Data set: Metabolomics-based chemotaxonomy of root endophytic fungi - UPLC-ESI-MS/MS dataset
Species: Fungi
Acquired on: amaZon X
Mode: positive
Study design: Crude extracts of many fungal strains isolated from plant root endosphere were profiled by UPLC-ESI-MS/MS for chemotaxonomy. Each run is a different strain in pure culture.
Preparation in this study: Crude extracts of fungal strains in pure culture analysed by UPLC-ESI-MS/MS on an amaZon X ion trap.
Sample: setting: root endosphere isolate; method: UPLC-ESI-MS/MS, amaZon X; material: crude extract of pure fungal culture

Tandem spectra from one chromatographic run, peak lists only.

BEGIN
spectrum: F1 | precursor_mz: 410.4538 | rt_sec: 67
m/z,height
134.1240,0.11
162.0707,0.37
163.0983,0.06
190.0609,0.60
191.0684,0.07
283.1469,1.00
284.1160,0.22
289.0772,0.22
END

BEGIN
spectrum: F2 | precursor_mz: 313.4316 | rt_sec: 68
m/z,height
110.1067,0.19
111.0845,0.44
123.1612,0.42
137.1569,0.58
139.0403,0.33
147.0625,0.33
163.0216,0.19
165.0216,0.28
187.0102,0.20
191.1468,0.31
201.0769,0.19
215.1384,0.32
225.0842,0.21
235.1839,0.25
238.1157,0.22
239.1121,0.26
243.0839,0.17
248.8570,0.27
250.8043,0.28
253.9111,0.62
257.1911,1.00
260.0842,0.24
267.0958,0.29
268.8962,0.32
269.9821,0.39
270.2811,0.20
271.0734,0.23
277.0399,0.67
277.9019,0.29
285.1290,0.27
286.9170,0.67
287.8495,0.21
295.1475,0.71
295.3071,0.37
295.9564,0.25
296.3049,0.92
END

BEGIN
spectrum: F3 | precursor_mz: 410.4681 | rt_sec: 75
m/z,height
134.1310,0.08
162.1084,0.30
163.0350,0.06
190.0458,0.72
191.0501,0.09
283.1496,1.00
284.1624,0.23
289.0900,0.19
END

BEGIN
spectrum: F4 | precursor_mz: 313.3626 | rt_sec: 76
m/z,height
109.1225,0.49
116.9591,0.31
123.1254,1.00
132.8654,0.32
137.1795,0.41
139.1000,0.34
141.1469,0.47
151.0371,0.57
155.0983,0.32
163.1445,0.48
172.0218,0.31
191.2186,0.67
201.1254,0.39
219.1156,0.59
232.9640,0.43
237.1960,0.79
239.1701,0.35
243.2673,0.79
248.9563,0.45
249.9861,0.36
251.9142,0.41
253.8729,0.58
266.8068,0.34
267.2189,0.59
268.1414,0.94
272.7441,0.63
275.2592,0.35
279.9958,0.33
282.8870,0.40
283.7833,0.68
295.1095,0.83
296.2145,0.78
297.1018,0.61
304.7404,0.45
309.1252,0.31
311.7123,0.32
END

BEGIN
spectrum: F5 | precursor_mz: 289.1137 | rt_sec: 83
m/z,height
100.0897,0.17
134.1405,0.57
141.0121,0.04
142.0583,0.05
147.0215,0.06
159.1306,0.07
160.1308,0.04
171.1411,0.06
174.0822,0.05
175.2088,0.11
177.0424,0.22
182.9906,0.07
187.0709,0.05
191.9905,0.05
193.0841,0.05
198.0570,0.15
202.1040,0.17
206.9310,0.05
227.0543,0.06
228.0931,0.08
230.0698,0.31
242.9536,0.15
244.0198,0.06
246.8653,0.05
253.2558,0.06
259.1954,0.06
261.1231,1.00
268.9574,0.05
270.0485,0.24
271.0125,0.25
271.1940,0.11
272.3228,0.05
272.9604,0.21
END

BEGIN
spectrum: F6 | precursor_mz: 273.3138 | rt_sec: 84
m/z,height
143.0840,0.18
144.0684,1.00
145.0935,0.10
203.0428,0.11
221.0197,0.05
227.0939,0.06
231.0485,0.07
245.1413,0.07
255.1191,0.41
256.0872,0.41
END

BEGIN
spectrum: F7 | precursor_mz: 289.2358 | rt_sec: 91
m/z,height
100.1098,0.15
134.0739,0.37
141.0672,0.08
159.1012,0.05
177.1272,0.07
198.0864,0.09
202.0263,0.10
202.2305,0.09
230.1419,0.20
258.0816,0.05
261.1471,1.00
264.8412,0.06
268.9799,0.05
269.9973,0.06
271.0514,0.20
END

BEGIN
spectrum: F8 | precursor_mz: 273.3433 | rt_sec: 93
m/z,height
143.0596,0.07
144.0837,1.00
145.1020,0.08
203.0882,0.06
255.1245,0.30
256.0802,0.32
257.0804,0.05
END

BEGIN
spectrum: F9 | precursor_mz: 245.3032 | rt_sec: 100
m/z,height
115.0530,0.08
119.0428,0.09
120.1238,1.00
133.1154,0.11
135.0527,0.10
144.1188,0.36
153.0857,0.07
161.0790,0.06
173.0693,0.09
175.1468,0.05
184.0295,0.20
185.0571,0.06
186.1468,0.05
187.0551,0.07
189.0652,0.17
193.0220,0.07
195.9901,0.05
198.0527,0.06
199.1591,0.12
200.0482,0.08
201.1347,0.06
202.8506,0.11
204.9283,0.07
211.9601,0.06
212.9281,0.05
213.2135,0.07
215.0539,0.11
216.1454,0.06
217.0725,0.39
221.2436,0.08
222.2508,0.06
225.0846,0.07
226.1025,0.40
227.1465,0.06
228.1116,0.15
228.9171,0.08
END

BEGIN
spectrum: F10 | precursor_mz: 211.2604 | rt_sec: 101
m/z,height
127.0210,0.06
131.0846,0.11
145.0476,0.29
147.0524,0.09
151.0715,0.13
152.0532,0.07
152.9590,0.04
155.1891,0.05
163.0530,0.14
164.9907,0.13
175.2146,0.16
181.1047,0.34
183.1320,0.19
187.0532,0.06
191.0171,0.33
191.9169,1.00
192.9920,0.24
193.8970,0.20
208.9017,0.18
END

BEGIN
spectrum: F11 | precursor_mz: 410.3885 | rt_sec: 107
m/z,height
134.1294,0.13
162.0838,0.35
190.0480,0.71
191.0489,0.07
283.1428,1.00
284.1888,0.18
289.0182,0.27
END

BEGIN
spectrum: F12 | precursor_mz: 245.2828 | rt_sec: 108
m/z,height
107.1159,0.05
120.0697,0.62
125.9899,0.17
133.1157,0.16
144.0876,0.27
147.0453,0.15
159.1394,0.21
174.1209,0.14
175.0552,0.18
175.9587,0.08
180.9594,0.14
182.9906,0.07
186.8666,0.09
192.9907,0.08
199.0019,0.17
200.0052,0.41
201.0798,0.06
203.8573,0.15
215.0821,0.28
217.1426,1.00
220.0843,0.06
220.9590,0.10
221.9119,0.37
222.8030,0.10
223.1227,0.05
225.1190,0.13
227.0523,0.43
228.0696,0.08
228.2825,0.05
228.8656,0.05
235.1468,0.10
243.1785,0.06
END

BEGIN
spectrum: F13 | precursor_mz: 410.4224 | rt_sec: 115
m/z,height
134.1182,0.09
162.0949,0.30
190.0574,0.69
191.0656,0.10
283.1731,1.00
284.1465,0.18
289.0919,0.20
END

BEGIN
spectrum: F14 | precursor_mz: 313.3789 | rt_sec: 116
m/z,height
103.0498,0.46
107.0520,0.23
117.0831,0.19
125.1136,0.33
137.0725,0.83
145.1664,0.26
182.8970,0.21
183.1527,0.21
184.9782,0.14
187.1781,0.28
188.2431,0.18
208.0531,0.23
218.0679,0.13
219.0712,0.15
221.9827,0.14
223.2094,0.28
237.2405,0.21
251.2407,0.17
252.1793,0.31
254.0240,0.32
257.1901,0.63
258.1468,0.25
266.8078,0.19
267.1155,0.26
267.8728,0.13
269.8231,0.24
270.9986,0.57
272.0585,0.39
272.9279,0.18
276.2075,0.30
279.3362,0.28
282.1187,0.31
284.2703,0.17
294.0846,0.29
294.2094,0.14
295.1032,1.00
END

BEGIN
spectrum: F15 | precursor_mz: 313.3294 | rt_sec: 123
m/z,height
109.1069,1.00
121.1154,0.19
123.1000,0.67
132.9069,0.23
137.1076,0.54
160.9668,0.32
163.1468,0.25
172.2189,0.25
189.1696,0.24
208.9904,0.30
219.0619,0.19
221.0778,0.40
223.8969,0.18
225.1402,0.18
227.1735,0.29
237.2115,0.44
239.0610,0.21
253.1821,0.28
253.9743,0.65
257.1170,0.56
265.9931,0.24
267.0750,0.35
267.8707,0.19
272.7237,0.20
273.9592,0.23
277.1346,0.22
285.9630,0.41
289.7554,0.37
293.1028,0.59
294.0441,0.23
294.2923,0.52
295.1407,0.94
296.8489,0.25
297.2491,0.23
308.7096,0.21
311.2738,0.43
END

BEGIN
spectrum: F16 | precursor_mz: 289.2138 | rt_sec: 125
m/z,height
100.1089,0.06
134.0829,0.45
146.1145,0.05
159.1150,0.05
177.1111,0.09
198.0763,0.07
202.1283,0.07
225.9908,0.04
227.1466,0.04
230.0500,0.09
234.1473,0.05
261.1423,1.00
269.0649,0.08
271.1558,0.21
END

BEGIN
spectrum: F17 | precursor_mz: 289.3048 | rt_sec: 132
m/z,height
134.0811,0.51
158.1156,0.06
177.0485,0.13
191.1742,0.05
198.1945,0.13
202.2222,0.08
230.1059,0.17
246.9025,0.06
253.0884,0.07
261.1739,1.00
262.1654,0.12
270.1618,0.07
271.1191,0.28
END

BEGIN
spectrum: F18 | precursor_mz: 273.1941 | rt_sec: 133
m/z,height
143.0785,0.07
144.0635,1.00
161.0674,0.06
203.0351,0.07
245.0710,0.05
255.0963,0.30
256.0952,0.26
END

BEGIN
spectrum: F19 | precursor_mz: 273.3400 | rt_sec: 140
m/z,height
143.0163,0.08
144.0796,1.00
145.0237,0.05
177.0363,0.05
203.0459,0.05
228.1882,0.05
255.0899,0.27
256.0891,0.33
END

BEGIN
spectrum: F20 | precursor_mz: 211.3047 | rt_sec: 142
m/z,height
103.0534,0.20
111.1157,0.51
133.1208,0.24
133.9594,0.30
137.1470,0.11
138.1300,0.10
149.1419,0.10
149.8654,0.21
150.1558,0.07
150.9907,0.32
165.0835,0.05
166.1488,0.13
173.0531,0.19
175.0800,0.22
181.0747,0.33
181.8967,0.15
183.1330,0.62
190.9424,0.06
191.8608,1.00
192.9170,0.17
195.8027,0.16
208.8030,0.10
END

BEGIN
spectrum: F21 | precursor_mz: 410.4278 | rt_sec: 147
m/z,height
134.1151,0.07
162.0804,0.33
190.0558,0.54
191.0644,0.04
283.1557,1.00
284.1499,0.17
288.8519,0.10
289.1215,0.16
END

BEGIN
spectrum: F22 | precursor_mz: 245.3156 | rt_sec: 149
m/z,height
120.0909,0.85
121.0573,0.06
133.1562,0.20
135.0530,0.11
144.0404,0.21
149.0531,0.09
161.0904,0.10
165.0845,0.07
172.0531,0.11
175.0212,0.06
181.8658,0.06
186.1778,0.05
187.2414,0.14
199.0654,0.23
200.2248,0.14
201.1469,0.21
203.0542,0.38
203.8548,0.60
209.1261,0.08
211.0814,0.06
215.0286,0.20
215.9909,0.16
217.0755,1.00
221.9143,0.17
222.8966,0.13
225.1468,0.15
226.2102,0.35
228.0990,0.36
END

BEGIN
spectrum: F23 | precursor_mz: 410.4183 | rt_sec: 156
m/z,height
134.1006,0.07
162.0836,0.27
163.0448,0.04
190.0309,0.64
191.0794,0.08
283.1285,1.00
284.1375,0.17
289.0822,0.26
END

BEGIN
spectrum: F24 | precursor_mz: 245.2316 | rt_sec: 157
m/z,height
120.1108,0.54
131.0713,0.11
133.0818,0.22
138.9966,0.10
143.0528,0.12
143.9842,0.33
155.9275,0.04
161.2072,0.17
170.8359,0.05
180.9593,0.15
187.9708,0.07
197.0261,0.08
199.1306,0.46
200.9809,0.07
202.8296,0.13
203.9430,0.27
205.9041,0.15
215.1094,0.21
216.2044,0.10
217.0696,1.00
221.8915,0.21
223.1721,0.11
225.0929,0.06
225.7726,0.05
226.1396,0.24
227.1757,0.22
228.1723,0.13
234.8972,0.07
END

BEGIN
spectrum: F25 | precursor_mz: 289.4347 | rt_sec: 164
m/z,height
134.0643,0.34
142.0399,0.05
177.0318,0.05
198.1410,0.05
201.0415,0.07
217.9082,0.04
230.0847,0.08
243.1865,0.05
258.0501,0.04
261.1667,1.00
271.1107,0.22
272.0134,0.04
END

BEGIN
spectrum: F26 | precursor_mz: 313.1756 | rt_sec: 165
m/z,height
109.0770,1.00
121.1332,0.47
151.1005,0.29
177.0792,0.26
179.0845,0.23
185.1292,0.27
196.9930,0.26
202.0532,0.34
209.2405,0.23
211.2097,0.23
213.8654,0.27
225.1124,0.33
227.1121,0.78
237.2375,0.48
239.1303,0.87
241.9590,0.24
252.0026,0.48
252.8026,0.32
254.1148,0.53
255.2095,0.42
266.9073,0.50
267.8185,0.54
270.9283,0.48
271.8972,0.25
275.9283,0.26
277.2001,0.56
283.9006,0.30
284.9280,0.25
291.9326,0.28
293.0385,0.54
294.0894,0.82
294.2268,0.28
295.1830,0.54
296.2090,0.53
297.1339,0.23
299.2011,0.73
END

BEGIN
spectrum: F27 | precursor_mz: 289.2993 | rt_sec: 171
m/z,height
100.1314,0.16
112.9284,0.04
130.9458,0.06
134.0831,0.29
140.9924,0.07
159.0349,0.06
177.0863,0.22
198.1170,0.22
199.0673,0.05
202.1238,0.12
203.0479,0.12
230.1538,0.17
232.9515,0.11
234.9709,0.14
243.1158,0.04
243.8966,0.04
246.1479,0.04
258.1091,0.12
261.1293,1.00
262.1063,0.08
269.1899,0.10
270.8732,0.06
271.1407,0.31
273.0875,0.05
285.0920,0.04
END

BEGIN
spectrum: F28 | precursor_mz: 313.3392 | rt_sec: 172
m/z,height
109.0855,1.00
136.9284,0.55
144.9737,0.51
151.0401,0.32
162.0851,0.32
179.2036,0.46
184.0157,0.33
188.1126,0.68
224.1469,0.39
227.1158,0.35
233.2096,0.32
234.0541,0.90
235.8969,0.30
239.1853,0.39
240.1647,0.30
242.1787,0.28
247.9599,0.26
250.9902,0.38
257.1428,0.51
267.0750,0.34
267.9981,0.42
272.1400,0.34
274.0739,0.40
274.9568,0.59
276.7410,0.37
282.9942,0.26
283.7129,0.26
284.1083,0.43
285.8496,0.31
293.0730,0.51
293.8167,0.58
293.9631,0.50
295.1349,0.83
302.6780,0.29
307.0217,0.47
308.8350,0.52
END

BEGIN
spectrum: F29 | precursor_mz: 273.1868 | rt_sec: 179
m/z,height
143.1340,0.06
144.0775,1.00
145.0316,0.07
159.1676,0.04
177.0576,0.07
188.9803,0.05
215.1075,0.04
231.0602,0.08
255.0945,0.28
256.0754,0.44
END

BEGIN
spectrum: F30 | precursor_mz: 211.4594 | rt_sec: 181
m/z,height
133.0234,0.29
147.0102,0.36
151.1146,0.14
153.1775,0.28
155.0228,0.42
164.1142,0.14
168.9283,0.23
175.0532,0.38
176.0201,0.16
183.1142,0.60
191.1071,0.09
191.8791,1.00
193.1978,0.52
END

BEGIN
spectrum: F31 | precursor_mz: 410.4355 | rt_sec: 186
m/z,height
134.1113,0.08
162.0711,0.30
190.0495,0.60
191.0232,0.06
283.1428,1.00
284.1620,0.21
289.1074,0.20
END

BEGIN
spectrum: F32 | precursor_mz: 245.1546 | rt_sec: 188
m/z,height
120.0681,1.00
130.9780,0.14
133.0520,0.05
137.9283,0.11
144.0503,0.08
145.9906,0.06
149.0761,0.14
158.1107,0.05
158.8733,0.06
159.1179,0.06
161.1413,0.15
172.0828,0.10
172.9395,0.14
180.9495,0.06
185.1179,0.07
186.2245,0.12
186.8654,0.05
191.1468,0.12
197.0216,0.05
200.2426,0.10
202.8679,0.07
203.9091,0.10
215.1021,0.15
215.9906,0.10
217.0999,0.57
220.7719,0.07
225.0145,0.07
225.1818,0.04
225.9909,0.08
227.0449,0.12
228.2108,0.10
END

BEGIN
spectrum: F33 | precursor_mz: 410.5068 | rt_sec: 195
m/z,height
134.1503,0.08
162.0710,0.30
190.0671,0.58
191.0777,0.06
283.1452,1.00
284.1412,0.16
289.0197,0.20
END

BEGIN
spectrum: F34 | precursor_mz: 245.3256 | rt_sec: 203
m/z,height
103.1154,0.11
120.0772,0.50
129.0844,0.18
131.1155,0.08
133.0844,0.15
135.1465,0.08
138.0843,0.10
144.0917,0.15
152.9905,0.21
161.0835,0.07
172.8711,0.08
175.1773,0.08
175.9883,0.23
181.8968,0.10
184.9906,0.07
187.9279,0.22
189.0224,0.07
193.1469,0.11
197.1781,0.10
199.9420,0.11
200.0968,0.09
202.9167,0.31
203.0731,0.08
203.9010,0.31
215.0999,0.19
217.1469,1.00
223.0406,0.13
225.9709,0.22
227.9368,0.14
230.8240,0.34
243.2096,0.09
END

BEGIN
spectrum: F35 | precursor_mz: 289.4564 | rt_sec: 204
m/z,height
100.1296,0.23
120.9960,0.04
123.0846,0.04
131.0264,0.04
134.0927,0.40
149.1782,0.06
159.0007,0.05
164.8970,0.05
177.0840,0.29
198.1106,0.17
202.0537,0.07
225.1378,0.06
228.1091,0.05
229.1470,0.06
230.0856,0.30
257.0621,0.06
261.1572,1.00
262.1062,0.08
270.0847,0.04
271.1105,0.25
272.0802,0.10
END

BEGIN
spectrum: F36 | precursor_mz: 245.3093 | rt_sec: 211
m/z,height
120.1250,1.00
141.1153,0.09
144.1073,0.35
155.9275,0.11
161.1900,0.15
163.0533,0.16
163.9281,0.25
170.0746,0.18
171.9765,0.15
173.0005,0.14
177.0526,0.12
183.9278,0.12
184.9917,0.25
186.1782,0.14
187.1967,0.13
189.1063,0.13
196.1469,0.14
198.9691,0.30
199.8451,0.19
200.1728,0.21
201.1346,0.12
203.8337,0.11
208.9285,0.10
213.2093,0.24
215.1474,0.32
217.0880,0.69
225.1134,0.15
226.1495,0.09
227.2385,0.54
228.1078,0.23
235.9281,0.13
END

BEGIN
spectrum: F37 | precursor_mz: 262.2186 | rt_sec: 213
m/z,height
120.1359,0.10
136.0414,0.14
141.9100,0.09
155.8778,0.08
157.9343,0.83
159.9248,0.18
169.9489,0.17
175.9405,0.56
179.1131,0.09
180.1783,0.14
187.9452,0.13
189.9517,0.30
191.9142,0.11
193.8649,0.09
201.8704,0.32
203.9393,0.82
206.9594,0.08
209.2487,0.08
215.1468,0.15
217.9089,1.00
218.9570,0.12
219.1322,0.08
219.9514,0.08
221.9274,0.18
222.8902,0.11
223.9010,0.09
225.0527,0.08
225.9006,0.08
232.0012,0.19
232.9602,0.15
233.1419,0.13
233.9531,0.78
234.9267,0.45
237.2545,0.12
242.9606,0.17
243.9107,0.21
END

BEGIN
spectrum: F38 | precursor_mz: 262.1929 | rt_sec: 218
m/z,height
130.0368,0.15
141.9899,0.07
145.8901,0.10
147.1477,0.06
155.9906,0.09
157.9372,0.74
172.1123,0.06
174.9881,0.10
175.9271,0.59
176.7969,0.07
181.7790,0.09
188.9248,0.06
189.9397,0.61
191.8213,0.10
193.8957,0.12
194.8085,0.08
201.9404,0.07
203.9061,0.44
215.0762,0.07
216.0232,0.06
217.1099,0.07
217.8808,1.00
218.9899,0.06
219.9104,0.11
221.9055,0.18
227.0828,0.06
232.0050,0.10
233.0156,0.11
233.9609,0.67
235.0652,0.09
235.9035,0.14
237.0179,0.07
242.0061,0.09
243.1072,0.15
243.9426,0.17
244.8204,0.18
END

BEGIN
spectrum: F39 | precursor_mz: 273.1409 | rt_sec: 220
m/z,height
143.0672,0.12
144.0728,1.00
202.9687,0.05
255.1143,0.22
256.0886,0.26
END

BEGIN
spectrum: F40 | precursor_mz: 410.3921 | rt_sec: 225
m/z,height
134.1585,0.08
162.0844,0.32
163.0574,0.07
190.0585,0.68
191.1000,0.04
283.1445,1.00
284.1590,0.14
288.2621,0.04
289.0433,0.18
END
